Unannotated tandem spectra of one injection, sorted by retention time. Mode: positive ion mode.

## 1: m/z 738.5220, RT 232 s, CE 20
311.260 2
549.486 100
550.489 45
551.492 5
597.457 2
597.488 9
598.491 2

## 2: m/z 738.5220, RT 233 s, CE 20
239.238 4
311.251 3
549.485 100
550.488 39
551.493 10
597.483 9
598.482 4

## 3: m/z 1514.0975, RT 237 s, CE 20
184.073 26
756.550 29
757.556 18
758.565 7
771.571 3
1512.091 100
1514.097 93

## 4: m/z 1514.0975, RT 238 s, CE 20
184.074 22
185.073 3
756.558 41
757.552 23
758.563 7
770.548 3
1512.093 100
1514.101 96

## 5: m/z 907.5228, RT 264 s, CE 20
569.201 100
570.205 54
571.200 23
597.197 35
598.199 18
628.214 16
629.224 77
630.222 44
631.227 18
907.516 28

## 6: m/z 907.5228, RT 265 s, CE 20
569.202 100
570.203 52
571.203 25
597.196 33
598.198 17
628.212 17
629.221 79
630.224 40
631.225 21
907.517 26

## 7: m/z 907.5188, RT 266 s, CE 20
569.203 100
570.205 50
571.204 24
597.198 32
598.199 18
628.216 18
629.223 80
630.225 44
631.222 18
907.520 27

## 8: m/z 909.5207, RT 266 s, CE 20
569.202 94
570.204 100
571.203 61
597.196 28
598.197 35
599.199 19
629.221 66
630.225 81
631.223 44
909.522 30

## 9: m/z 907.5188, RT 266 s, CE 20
569.201 100
570.204 53
571.203 23
597.197 32
598.198 19
628.216 18
629.221 80
630.224 44
631.222 19
907.519 28

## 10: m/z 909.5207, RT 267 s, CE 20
569.201 87
570.203 100
571.204 55
572.207 17
597.195 26
598.198 31
629.220 69
630.223 82
631.223 43
909.518 26

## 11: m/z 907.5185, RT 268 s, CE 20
569.201 100
570.204 48
571.203 22
597.195 34
598.199 16
628.215 21
629.221 80
630.223 46
631.225 20
907.518 28

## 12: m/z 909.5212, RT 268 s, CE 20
569.201 93
570.205 100
571.202 58
597.198 31
598.198 34
599.197 18
629.221 77
630.225 85
631.222 48
909.523 24

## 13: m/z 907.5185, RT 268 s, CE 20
569.200 100
570.203 52
571.201 22
597.195 31
598.198 18
628.213 21
629.221 83
630.223 44
631.220 21
907.518 32

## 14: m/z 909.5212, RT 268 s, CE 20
569.201 93
570.204 100
571.203 56
597.196 27
598.196 31
599.198 17
629.220 72
630.224 83
631.225 47
909.522 27

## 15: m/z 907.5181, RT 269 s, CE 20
569.201 100
570.205 47
571.205 22
597.196 30
598.199 17
628.214 19
629.222 74
630.224 42
631.222 17
907.517 28

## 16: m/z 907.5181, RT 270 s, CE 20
569.201 100
570.205 51
571.202 23
597.196 32
598.197 17
628.214 21
629.220 80
630.222 47
631.221 20
907.520 31

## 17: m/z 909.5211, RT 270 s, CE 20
569.202 80
570.204 100
571.202 56
597.194 26
598.198 30
599.196 21
629.220 76
630.224 84
631.224 44
909.521 25

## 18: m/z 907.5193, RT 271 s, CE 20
569.202 100
570.204 52
571.201 26
597.197 35
598.196 18
628.216 20
629.220 89
630.225 49
631.223 18
907.516 29

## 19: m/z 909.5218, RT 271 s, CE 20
569.199 87
570.206 98
571.204 58
597.197 26
598.198 33
629.220 70
630.224 100
631.222 46
907.523 16
909.527 41

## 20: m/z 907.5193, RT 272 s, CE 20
569.201 100
570.205 58
571.195 16
597.197 37
598.209 12
628.216 32
629.220 99
630.223 51
631.223 19
907.523 34

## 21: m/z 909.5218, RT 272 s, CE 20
569.202 100
570.206 90
571.203 35
572.198 19
597.200 29
598.195 34
629.221 62
630.223 93
631.229 43
909.530 19

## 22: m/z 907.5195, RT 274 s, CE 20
569.200 100
570.190 24
570.220 26
571.201 20
597.194 29
597.213 11
628.223 17
629.219 85
630.225 37
631.228 26

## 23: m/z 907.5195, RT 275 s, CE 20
569.185 79
569.212 82
570.207 63
571.221 51
628.224 41
629.201 35
629.233 100
630.215 85
631.232 37
907.525 52

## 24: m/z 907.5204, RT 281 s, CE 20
541.207 16
569.204 70
570.201 33
571.204 9
628.217 42
629.221 100
630.225 45
631.223 12
879.531 9
907.518 19

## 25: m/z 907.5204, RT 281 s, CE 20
541.194 8
569.203 74
570.203 42
571.201 21
601.224 13
628.214 47
629.222 100
630.222 52
631.221 22
907.524 18

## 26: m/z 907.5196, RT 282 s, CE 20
541.205 20
569.203 83
570.201 39
571.202 17
601.230 12
628.215 55
629.222 100
630.222 55
631.221 24
907.517 16

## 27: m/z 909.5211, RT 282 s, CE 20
541.209 11
542.216 15
569.201 55
570.203 55
571.203 42
628.200 14
628.228 15
629.216 100
630.225 79
631.223 48

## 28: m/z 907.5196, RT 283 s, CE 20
541.207 18
569.201 71
570.202 35
571.205 17
628.215 44
629.222 100
630.223 56
631.227 19
879.521 10
907.517 17

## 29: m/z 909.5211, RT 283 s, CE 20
541.195 19
542.213 19
569.200 70
570.203 69
571.203 42
572.209 12
628.209 33
629.219 86
630.221 100
631.222 57

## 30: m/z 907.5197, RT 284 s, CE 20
541.208 15
569.203 74
570.206 39
571.209 15
601.227 11
628.214 50
629.219 100
630.224 59
631.225 22
907.523 22

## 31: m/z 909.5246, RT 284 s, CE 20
542.212 16
569.203 58
570.206 53
571.207 31
572.205 16
628.205 26
629.218 90
630.226 100
631.224 38
632.233 14

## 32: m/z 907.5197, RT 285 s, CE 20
541.208 18
569.204 65
570.181 9
570.205 35
571.192 11
628.214 50
629.220 100
630.223 53
631.216 14
907.512 14

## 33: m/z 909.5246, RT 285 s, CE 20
541.212 15
569.183 23
569.207 59
570.203 69
571.207 48
628.233 13
629.220 100
630.225 98
631.220 44
632.223 19

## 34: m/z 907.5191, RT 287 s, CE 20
569.196 66
569.225 21
570.209 38
571.211 16
628.214 53
629.217 100
630.221 62
631.197 12
631.236 16
907.524 14

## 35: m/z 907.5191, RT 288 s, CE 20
510.302 21
569.185 28
569.207 68
570.218 24
628.201 29
628.228 28
629.213 100
629.238 40
630.226 28
907.511 36

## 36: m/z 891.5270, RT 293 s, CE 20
555.224 100
556.221 41
557.227 22
583.218 31
614.238 79
615.238 90
615.256 46
616.240 36
617.228 21
891.530 44

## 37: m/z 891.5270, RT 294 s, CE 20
555.224 74
556.225 43
557.227 17
583.215 16
585.217 8
614.234 70
615.243 100
616.239 58
617.229 9
891.524 39

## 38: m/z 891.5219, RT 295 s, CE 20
481.189 7
555.226 68
556.226 41
557.230 16
583.223 17
614.238 63
615.241 100
616.244 55
617.246 17
891.518 38

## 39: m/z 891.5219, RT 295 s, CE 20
555.222 87
556.228 31
557.225 20
583.223 22
584.236 8
614.229 82
615.241 100
616.241 48
617.251 21
891.530 26

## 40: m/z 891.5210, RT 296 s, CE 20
555.206 28
555.233 48
556.225 32
557.236 9
583.222 16
584.229 11
614.238 70
615.235 100
616.247 44
617.245 9

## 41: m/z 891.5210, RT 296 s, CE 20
555.222 91
556.223 44
557.228 15
582.209 14
583.212 24
614.234 100
615.243 94
616.236 51
617.242 16
891.519 41

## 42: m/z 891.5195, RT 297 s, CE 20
555.218 63
556.217 37
557.226 19
583.231 15
584.224 15
614.240 59
615.241 100
616.235 28
616.265 10
891.519 35

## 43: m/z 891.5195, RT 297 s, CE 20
555.224 100
556.228 46
583.220 38
614.242 98
615.198 20
615.229 73
615.253 80
616.227 52
616.253 48
891.512 37

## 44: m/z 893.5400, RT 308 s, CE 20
555.221 100
556.227 51
557.225 24
583.216 28
584.221 15
614.235 40
615.242 87
616.241 58
617.243 17
893.539 40

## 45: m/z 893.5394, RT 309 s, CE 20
555.221 100
556.224 55
557.223 23
583.217 26
584.218 14
614.235 37
615.241 93
616.243 51
617.243 20
893.541 37

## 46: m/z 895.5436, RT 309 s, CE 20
555.222 76
556.225 100
557.224 64
558.225 19
584.221 28
614.238 21
615.240 86
616.243 100
617.245 51
895.544 34

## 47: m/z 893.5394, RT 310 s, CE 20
555.221 100
556.224 52
557.224 23
583.216 23
584.218 14
614.234 35
615.242 87
616.244 45
617.243 18
893.538 39

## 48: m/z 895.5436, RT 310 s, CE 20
555.222 71
556.225 100
557.223 56
583.218 18
584.221 24
614.234 22
615.240 76
616.245 88
617.244 46
895.541 34

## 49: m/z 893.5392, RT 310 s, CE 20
555.221 100
556.225 49
557.224 24
583.217 26
584.218 14
614.235 37
615.242 89
616.243 46
617.244 20
893.540 39

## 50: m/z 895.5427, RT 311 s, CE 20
555.222 76
556.224 100
557.224 53
583.216 20
584.220 26
614.235 22
615.241 81
616.243 92
617.242 51
895.539 38

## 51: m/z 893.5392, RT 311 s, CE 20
555.222 100
556.226 49
557.225 24
583.217 26
584.221 14
614.236 39
615.242 90
616.244 48
617.244 19
893.540 44

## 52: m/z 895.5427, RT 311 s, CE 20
555.222 73
556.224 100
557.225 52
583.219 18
584.220 27
614.236 22
615.242 77
616.244 91
617.245 51
895.543 33

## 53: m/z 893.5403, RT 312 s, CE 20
555.222 100
556.226 52
557.224 23
583.218 27
584.221 14
614.236 41
615.243 94
616.245 49
617.245 20
893.541 40

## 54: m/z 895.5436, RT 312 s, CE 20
555.223 76
556.226 100
557.224 58
558.226 19
584.220 26
614.237 23
615.243 82
616.245 100
617.245 53
895.543 37

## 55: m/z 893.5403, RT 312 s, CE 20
555.223 100
556.227 50
557.224 23
583.217 26
584.221 13
614.237 44
615.243 91
616.245 50
617.244 20
893.540 42

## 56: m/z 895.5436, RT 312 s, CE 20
555.222 78
556.226 100
557.224 55
583.216 19
584.220 26
614.235 21
615.242 80
616.245 95
617.244 47
895.542 34

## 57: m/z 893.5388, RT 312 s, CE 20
555.222 100
556.224 49
557.224 23
583.216 26
584.219 14
614.234 45
615.242 94
616.243 53
617.245 22
893.539 39

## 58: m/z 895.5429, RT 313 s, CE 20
555.224 74
556.226 95
557.225 54
583.219 19
584.220 28
614.238 24
615.242 86
616.244 100
617.244 51
895.545 47

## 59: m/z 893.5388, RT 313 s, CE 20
555.222 100
556.225 47
557.224 22
583.217 27
584.219 13
614.237 49
615.242 99
616.244 53
617.241 23
893.539 42

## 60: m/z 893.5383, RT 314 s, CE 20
555.222 100
556.224 51
557.224 24
583.216 26
584.220 13
614.234 52
615.241 98
616.242 51
617.242 22
893.540 43

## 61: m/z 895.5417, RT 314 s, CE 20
555.221 70
556.225 89
557.223 49
583.216 18
584.220 26
614.236 22
615.240 80
616.242 100
617.243 49
895.542 35

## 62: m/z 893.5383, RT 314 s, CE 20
555.222 100
556.225 50
557.223 23
583.216 23
584.219 13
614.236 51
615.242 100
616.243 51
617.244 21
893.539 47

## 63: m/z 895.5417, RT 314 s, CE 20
555.223 76
556.225 100
557.223 55
583.219 19
584.219 26
614.235 24
615.240 82
616.244 97
617.242 52
895.543 36

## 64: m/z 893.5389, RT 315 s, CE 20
555.222 100
556.225 48
557.224 22
583.218 25
584.220 14
614.235 52
615.242 100
616.243 52
617.242 22
893.538 44

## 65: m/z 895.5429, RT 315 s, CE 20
555.222 71
556.225 93
557.224 54
583.218 18
584.221 27
614.234 24
615.241 79
616.243 100
617.242 49
895.540 36

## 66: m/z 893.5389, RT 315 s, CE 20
555.222 100
556.226 49
557.224 23
583.216 25
584.219 14
614.236 54
615.241 95
616.243 55
617.244 20
893.538 42

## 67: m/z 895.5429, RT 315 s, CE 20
555.223 73
556.224 91
557.224 51
583.218 20
584.219 26
614.236 21
615.242 81
616.244 100
617.243 51
895.542 35

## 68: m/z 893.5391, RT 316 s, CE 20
555.222 100
556.225 54
557.224 23
583.216 27
584.220 15
614.235 54
615.241 97
616.243 53
617.244 22
893.539 44

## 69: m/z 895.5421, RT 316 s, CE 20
555.223 75
556.225 96
557.224 54
583.215 19
584.221 27
614.234 22
615.242 81
616.244 100
617.244 51
895.545 36

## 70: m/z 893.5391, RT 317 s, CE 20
555.222 100
556.225 49
557.223 21
583.216 26
584.221 13
614.236 53
615.241 97
616.242 53
617.245 21
893.536 42

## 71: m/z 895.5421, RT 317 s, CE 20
555.223 77
556.225 100
557.224 58
583.218 19
584.219 26
614.236 25
615.239 90
616.243 99
617.242 54
895.544 35

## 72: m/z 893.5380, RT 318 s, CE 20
555.221 100
556.225 51
557.225 24
583.215 26
584.223 11
614.235 59
615.243 97
616.243 53
617.245 21
893.537 44

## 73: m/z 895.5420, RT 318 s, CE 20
555.223 68
556.225 93
557.223 52
583.214 19
584.217 24
614.235 19
615.241 83
616.242 100
617.243 46
895.539 38

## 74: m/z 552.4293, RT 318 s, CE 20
105.069 49
119.083 100
121.101 63
133.101 60
145.102 50
157.099 49
159.116 51
177.024 49
195.118 44
460.368 64

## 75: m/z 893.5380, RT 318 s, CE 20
555.221 92
556.224 50
557.225 19
583.218 25
584.217 14
614.236 57
615.241 100
616.243 54
617.246 18
893.539 42

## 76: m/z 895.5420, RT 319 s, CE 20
555.220 81
556.224 100
557.225 59
583.216 19
584.220 27
614.236 17
615.241 93
616.243 95
617.241 57
895.541 36

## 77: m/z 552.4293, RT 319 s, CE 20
107.089 67
133.103 80
145.101 71
157.100 76
171.117 87
173.132 100
183.118 57
199.147 71
270.187 88
460.361 71

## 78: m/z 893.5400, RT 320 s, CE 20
555.224 100
556.224 52
557.225 19
583.219 25
584.222 10
614.237 44
615.244 94
616.243 52
617.245 23
893.542 49

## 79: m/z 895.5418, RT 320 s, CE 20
555.222 78
556.222 100
557.224 58
583.223 22
584.216 15
614.232 23
615.243 82
616.245 89
617.246 56
895.547 32

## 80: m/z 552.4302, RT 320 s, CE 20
107.087 62
121.102 84
131.086 69
137.130 60
157.101 86
159.115 80
171.120 100
209.124 67
223.142 65
552.431 63

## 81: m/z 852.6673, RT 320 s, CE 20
123.107 33
134.099 36
239.132 53
261.221 35
369.245 48
387.243 39
387.263 51
395.369 63
405.263 100
423.268 41

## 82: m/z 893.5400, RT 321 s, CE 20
555.225 100
556.226 48
557.222 24
583.216 27
585.225 7
614.238 62
615.242 90
616.243 48
617.245 14
893.548 35

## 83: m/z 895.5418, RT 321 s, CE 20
555.219 60
555.246 16
556.230 100
557.224 35
583.218 22
584.221 22
615.239 75
616.241 74
617.247 39
895.536 33

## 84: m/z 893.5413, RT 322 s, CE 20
555.221 96
555.242 37
556.226 54
557.220 27
583.224 24
584.214 21
614.236 41
615.245 100
616.243 61
893.536 51

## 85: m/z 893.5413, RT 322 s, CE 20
555.223 100
556.231 37
557.231 23
583.209 12
614.231 55
615.193 12
615.244 89
616.243 43
617.244 14
893.538 50

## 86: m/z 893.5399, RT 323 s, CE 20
555.217 98
555.246 27
556.224 45
557.212 10
557.233 11
583.225 34
614.229 51
615.236 100
616.244 56
617.243 16

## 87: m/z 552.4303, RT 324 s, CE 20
105.065 61
119.085 100
121.094 91
133.100 60
145.103 93
159.113 70
175.144 63
177.160 61
185.130 58
333.247 78

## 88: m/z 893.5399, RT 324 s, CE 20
555.193 27
555.223 92
556.224 56
557.222 17
613.271 15
614.244 28
615.246 100
616.243 55
617.228 28
893.531 21

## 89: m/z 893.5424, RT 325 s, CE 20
555.226 100
556.222 52
557.225 15
583.216 22
614.218 24
614.253 32
615.243 97
616.245 77
617.233 15
893.541 36

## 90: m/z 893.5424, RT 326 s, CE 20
555.223 92
556.199 41
556.229 28
583.212 34
584.203 18
614.198 24
614.253 62
615.241 100
616.209 22
616.245 47

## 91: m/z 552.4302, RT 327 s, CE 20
105.069 100
108.091 41
135.114 31
145.100 35
157.104 81
171.119 30
183.117 34
234.790 48
237.142 56
460.374 39

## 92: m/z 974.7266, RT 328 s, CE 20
183.173 32
327.211 21
335.241 46
335.260 100
336.245 26
337.267 18
345.229 47
613.472 30
613.501 43
974.740 31

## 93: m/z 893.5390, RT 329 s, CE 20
555.223 67
556.227 34
557.227 15
583.215 4
614.234 100
615.240 85
616.240 49
617.223 7
617.254 6
893.534 18

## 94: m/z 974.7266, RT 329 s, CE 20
183.173 88
327.220 39
335.249 93
335.264 100
336.262 61
345.223 68
595.462 45
613.477 77
614.482 62
974.724 77

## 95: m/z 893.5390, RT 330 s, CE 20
481.178 4
482.189 4
555.223 68
556.225 36
557.225 15
614.238 97
615.240 100
616.240 45
617.246 17
893.542 19

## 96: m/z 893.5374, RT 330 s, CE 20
481.191 5
555.222 70
556.225 31
557.228 16
614.236 100
615.240 89
616.241 44
617.246 8
617.270 3
893.538 21

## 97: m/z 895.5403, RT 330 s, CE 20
481.193 5
555.223 48
556.226 59
557.221 29
558.219 12
614.235 53
615.239 100
616.240 81
617.244 38
618.248 8

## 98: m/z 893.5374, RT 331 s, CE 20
481.189 6
482.194 4
555.222 68
556.223 36
557.225 16
614.235 98
615.240 100
616.241 51
617.240 14
893.530 20

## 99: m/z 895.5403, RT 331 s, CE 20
555.223 42
556.225 55
557.225 29
558.231 8
614.232 51
615.238 100
616.238 88
617.240 31
618.248 9
895.547 11

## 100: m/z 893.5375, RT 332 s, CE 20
481.184 6
482.188 3
555.220 73
556.225 38
557.224 16
614.233 100
615.239 94
616.241 53
617.240 12
893.536 22

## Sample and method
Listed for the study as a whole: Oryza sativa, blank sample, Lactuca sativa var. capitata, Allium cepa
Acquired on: Waters Xevo G2 Q-Tof
Sample: cultivar: Ebisu; organism: Cucurbita maxima; growth med: soil (promix and vermiculite)
Dataset: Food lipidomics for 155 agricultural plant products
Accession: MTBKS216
